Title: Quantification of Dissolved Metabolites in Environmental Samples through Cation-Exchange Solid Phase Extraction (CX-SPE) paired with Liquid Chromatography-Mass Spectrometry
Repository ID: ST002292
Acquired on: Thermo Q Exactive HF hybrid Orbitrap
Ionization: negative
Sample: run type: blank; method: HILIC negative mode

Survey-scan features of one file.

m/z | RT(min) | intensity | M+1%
61.996 | 8.48 | 2.8e5 | -
190.999 | 8.48 | 5.0e4 | -
79.956 | 8.49 | 2.7e5 | -
114.935 | 8.49 | 2.0e5 | -
305.014 | 8.49 | 9.3e4 | -
190.981 | 8.52 | 5.2e4 | -
96.984 | 8.54 | 2.0e5 | -
167.053 | 8.54 | 1.5e5 | -
196.065 | 8.54 | 1.0e5 | -
196.991 | 8.54 | 6.4e4 | -
190.503 | 8.54 | 6.0e4 | -
133.051 | 8.56 | 2.9e5 | -
198.078 | 8.56 | 1.8e5 | -
90.009 | 8.56 | 1.8e5 | -
149.046 | 8.56 | 1.8e5 | -
173.083 | 8.56 | 1.7e5 | -
108.019 | 8.56 | 1.5e5 | -
177.078 | 8.56 | 1.5e5 | -
116.025 | 8.56 | 1.2e5 | -
202.073 | 8.56 | 1.0e5 | -
135.067 | 8.56 | 9.9e4 | -
161.083 | 8.56 | 8.7e4 | -
135.056 | 8.56 | 7.2e4 | -
174.078 | 8.56 | 7.0e4 | -
76.003 | 8.56 | 5.8e4 | -
158.072 | 8.56 | 5.7e4 | -
138.030 | 8.56 | 5.2e4 | -
140.046 | 8.56 | 5.1e4 | -
148.062 | 8.56 | 4.8e4 | -
132.020 | 8.56 | 4.8e4 | -
193.073 | 8.56 | 4.5e4 | -
199.074 | 8.56 | 4.4e4 | -
178.062 | 8.56 | 4.3e4 | -
130.040 | 8.59 | 3.5e5 | 8
136.051 | 8.59 | 3.3e5 | -
107.043 | 8.59 | 3.1e5 | -
186.078 | 8.59 | 2.4e5 | -
122.035 | 8.59 | 2.3e5 | -
66.009 | 8.59 | 1.9e5 | -
93.008 | 8.59 | 1.6e5 | -
61.017 | 8.59 | 1.3e5 | -
172.062 | 8.59 | 1.2e5 | -
185.083 | 8.59 | 1.0e5 | -
158.047 | 8.59 | 7.6e4 | -
89.014 | 8.59 | 7.6e4 | -
190.485 | 8.59 | 7.3e4 | -
104.024 | 8.59 | 6.0e4 | -
200.058 | 8.59 | 5.2e4 | -
115.029 | 8.59 | 5.2e4 | -
211.074 | 8.59 | 5.0e4 | -
94.004 | 8.59 | 4.9e4 | -
243.100 | 8.59 | 4.8e4 | -
204.089 | 8.59 | 4.8e4 | -
230.105 | 8.59 | 4.5e4 | -
237.090 | 8.59 | 4.5e4 | -
159.030 | 8.59 | 4.3e4 | -
126.904 | 8.59 | 4.3e4 | -
172.071 | 8.59 | 4.3e4 | -
176.083 | 8.59 | 4.3e4 | -
290.008 | 8.62 | 9.6e4 | -
292.005 | 8.62 | 8.2e4 | -
165.894 | 8.62 | 5.1e4 | -
178.815 | 8.62 | 4.9e4 | -
255.882 | 8.62 | 4.4e4 | -
140.919 | 8.63 | 3.2e5 | -
252.885 | 8.63 | 3.0e5 | -
167.053 | 8.63 | 1.4e5 | -
332.860 | 8.63 | 9.5e4 | -
169.849 | 8.63 | 4.5e4 | -
254.883 | 8.65 | 2.9e5 | -
79.956 | 8.65 | 2.4e5 | -
330.862 | 8.65 | 1.0e5 | -
163.896 | 8.65 | 6.2e4 | -
164.992 | 8.65 | 4.9e4 | -
61.003 | 8.67 | 7.2e4 | -
330.993 | 8.68 | 2.1e5 | 22
114.935 | 8.68 | 1.8e5 | -
69.008 | 8.68 | 7.7e4 | -
188.094 | 8.68 | 5.9e4 | -
123.067 | 8.68 | 5.0e4 | -
107.037 | 8.68 | 4.2e4 | -
61.996 | 8.71 | 2.5e5 | -
122.035 | 8.71 | 1.5e5 | -
119.024 | 8.73 | 7.5e4 | -
185.012 | 8.75 | 3.0e5 | -
272.019 | 8.75 | 1.8e5 | -
210.041 | 8.75 | 6.8e4 | -
140.035 | 8.75 | 4.3e4 | -
175.986 | 8.76 | 2.2e5 | 22
227.997 | 8.78 | 1.2e5 | -
146.045 | 8.78 | 4.7e4 | -
122.035 | 8.82 | 1.1e5 | -
61.017 | 8.82 | 7.8e4 | -
87.044 | 8.84 | 1.8e5 | -
216.005 | 8.84 | 7.6e4 | -
151.026 | 8.84 | 7.3e4 | -
195.983 | 8.84 | 7.1e4 | -
61.027 | 8.84 | 5.4e4 | -
161.060 | 8.84 | 4.4e4 | -
205.051 | 8.86 | 4.1e4 | -
256.029 | 8.87 | 1.3e5 | -
163.076 | 8.87 | 7.6e4 | -
79.956 | 8.89 | 2.4e5 | -
167.053 | 8.89 | 1.6e5 | -
144.056 | 8.89 | 1.6e5 | -
90.009 | 8.89 | 1.4e5 | -
156.056 | 8.89 | 5.2e4 | -
117.045 | 8.89 | 4.4e4 | -
207.066 | 8.90 | 1.3e5 | -
61.036 | 8.90 | 6.9e4 | -
224.020 | 8.90 | 6.8e4 | -
94.996 | 8.90 | 5.2e4 | -
84.027 | 8.90 | 5.0e4 | -
76.987 | 8.90 | 4.5e4 | -
114.935 | 8.92 | 2.0e5 | -
212.132 | 8.92 | 4.8e4 | -
179.997 | 8.94 | 7.4e4 | -
168.997 | 8.94 | 4.3e4 | -
116.034 | 8.95 | 2.7e5 | -
61.996 | 8.95 | 2.6e5 | -
260.052 | 8.97 | 9.9e4 | -
135.067 | 8.97 | 7.0e4 | -
210.018 | 8.97 | 6.7e4 | -
235.061 | 8.97 | 5.8e4 | -
202.499 | 8.97 | 5.1e4 | -
305.050 | 8.98 | 2.7e5 | -
183.992 | 8.98 | 2.4e5 | -
221.046 | 8.98 | 7.3e4 | -
158.072 | 8.98 | 4.8e4 | -
105.018 | 9.03 | 1.3e5 | -
61.017 | 9.03 | 1.1e5 | -
177.041 | 9.03 | 4.2e4 | -
127.029 | 9.05 | 1.8e5 | -
255.067 | 9.06 | 2.2e5 | -
217.108 | 9.06 | 8.8e4 | -
210.069 | 9.06 | 5.4e4 | -
79.956 | 9.08 | 3.5e5 | -
349.075 | 9.09 | 8.0e4 | -
61.027 | 9.09 | 5.7e4 | -
81.952 | 9.09 | 5.0e4 | -
208.043 | 9.09 | 4.7e4 | -
138.985 | 9.11 | 1.0e5 | -
311.953 | 9.11 | 8.9e4 | -
199.961 | 9.11 | 6.3e4 | -
389.930 | 9.11 | 5.9e4 | -
94.963 | 9.12 | 5.0e4 | -
138.983 | 9.12 | 4.4e4 | -
159.968 | 9.14 | 1.4e5 | -
108.019 | 9.14 | 1.2e5 | -
227.644 | 9.14 | 4.7e4 | -
61.996 | 9.16 | 2.6e5 | -
222.965 | 9.16 | 1.2e5 | -
269.046 | 9.16 | 8.4e4 | -
182.994 | 9.16 | 8.0e4 | -
113.060 | 9.16 | 5.4e4 | -
127.076 | 9.20 | 1.3e5 | -
229.072 | 9.20 | 4.7e4 | -
156.066 | 9.20 | 4.5e4 | -
122.035 | 9.22 | 2.0e5 | -
198.079 | 9.22 | 1.4e5 | -
149.046 | 9.22 | 1.3e5 | -
146.035 | 9.22 | 8.9e4 | -
200.094 | 9.22 | 7.9e4 | -
212.132 | 9.22 | 4.8e4 | -
189.041 | 9.22 | 4.4e4 | -
131.036 | 9.23 | 3.4e5 | -
90.009 | 9.23 | 1.4e5 | -
96.056 | 9.23 | 1.2e5 | -
158.072 | 9.23 | 5.8e4 | -
188.057 | 9.23 | 4.6e4 | -
237.090 | 9.23 | 4.5e4 | -
98.035 | 9.25 | 5.8e4 | -
176.083 | 9.25 | 5.7e4 | -
176.997 | 9.27 | 2.6e5 | -
230.013 | 9.27 | 1.5e5 | -
61.996 | 9.28 | 2.3e5 | -
140.071 | 9.28 | 1.9e5 | -
123.970 | 9.28 | 7.3e4 | -
174.078 | 9.28 | 5.4e4 | -
167.053 | 9.30 | 1.4e5 | -
94.962 | 9.30 | 5.5e4 | -
132.029 | 9.31 | 2.5e5 | -
76.003 | 9.31 | 4.9e4 | -
122.035 | 9.33 | 2.0e5 | -
190.991 | 9.33 | 5.0e4 | -
94.997 | 9.33 | 4.8e4 | -
84.027 | 9.37 | 4.5e4 | -
122.071 | 9.37 | 4.2e4 | -
192.103 | 9.41 | 7.1e4 | -
257.940 | 9.41 | 7.0e4 | -
61.004 | 9.41 | 5.8e4 | -
61.115 | 9.42 | 1.8e5 | -
93.044 | 9.42 | 1.1e5 | -
230.050 | 9.42 | 5.8e4 | -
94.963 | 9.42 | 5.3e4 | -
286.913 | 9.44 | 3.5e5 | -
135.029 | 9.44 | 1.2e5 | -
169.834 | 9.45 | 7.2e4 | -
287.912 | 9.45 | 5.0e4 | -
134.864 | 9.47 | 8.1e4 | -
